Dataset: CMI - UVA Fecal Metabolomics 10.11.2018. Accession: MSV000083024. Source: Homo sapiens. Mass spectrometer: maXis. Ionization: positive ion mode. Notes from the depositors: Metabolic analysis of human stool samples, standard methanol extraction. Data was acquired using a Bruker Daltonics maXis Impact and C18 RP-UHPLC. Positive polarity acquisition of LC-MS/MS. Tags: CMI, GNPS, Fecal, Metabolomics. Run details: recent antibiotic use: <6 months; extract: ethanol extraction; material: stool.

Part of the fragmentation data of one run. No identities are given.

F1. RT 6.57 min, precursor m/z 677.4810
[
116.079/4%
337.100/8%
338.108/9%
365.137/24%
366.134/5%
373.726/3%
378.230/4%
576.846/4%
675.916/4%
677.482/100%
]

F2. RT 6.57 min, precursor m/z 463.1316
[
167.057/26%
207.030/33%
209.011/42%
223.067/79%
225.044/100%
299.065/57%
300.063/27%
301.061/25%
411.326/23%
415.353/33%
]

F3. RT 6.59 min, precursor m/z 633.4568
[
93.069/3%
171.009/3%
329.314/4%
333.169/3%
421.211/3%
630.258/4%
630.422/4%
631.228/3%
631.430/7%
633.454/100%
]

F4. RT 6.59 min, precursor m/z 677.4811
[
184.077/6%
337.102/28%
349.021/5%
361.269/7%
365.135/31%
366.140/7%
445.233/5%
452.334/5%
554.310/6%
677.480/100%
]

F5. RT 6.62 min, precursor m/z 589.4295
[
105.071/3%
120.080/3%
247.079/4%
311.295/4%
366.195/4%
409.343/4%
530.332/3%
587.398/5%
587.428/5%
589.430/100%
]

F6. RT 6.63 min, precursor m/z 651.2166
[
150.059/4%
216.855/3%
337.106/100%
338.105/14%
397.012/4%
647.475/11%
648.410/10%
648.468/33%
649.378/6%
649.427/8%
]

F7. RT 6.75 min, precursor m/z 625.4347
[
212.918/16%
227.928/10%
246.921/11%
343.338/11%
427.361/10%
437.348/12%
445.368/29%
446.373/12%
622.030/100%
623.032/16%
]

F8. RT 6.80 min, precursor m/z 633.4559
[
109.101/6%
278.224/3%
307.264/5%
337.095/5%
425.362/3%
482.252/3%
630.413/5%
631.386/5%
631.430/8%
633.456/100%
]

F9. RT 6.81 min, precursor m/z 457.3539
[
109.100/10%
131.087/9%
171.104/9%
173.131/12%
211.146/13%
421.355/38%
422.359/12%
439.358/26%
455.351/77%
457.352/100%
]

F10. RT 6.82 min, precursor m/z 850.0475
[
181.103/8%
227.923/8%
246.921/8%
339.930/11%
365.264/8%
495.302/8%
675.993/22%
807.995/100%
808.998/18%
850.056/24%
]

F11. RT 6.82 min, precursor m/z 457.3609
[
109.102/29%
125.097/19%
149.130/20%
234.034/17%
401.340/20%
421.346/45%
439.356/64%
440.363/23%
455.344/100%
457.355/73%
]

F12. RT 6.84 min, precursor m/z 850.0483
[
125.095/10%
245.937/9%
263.214/6%
277.216/6%
299.928/13%
319.924/6%
675.977/11%
808.004/100%
809.000/15%
850.054/11%
]
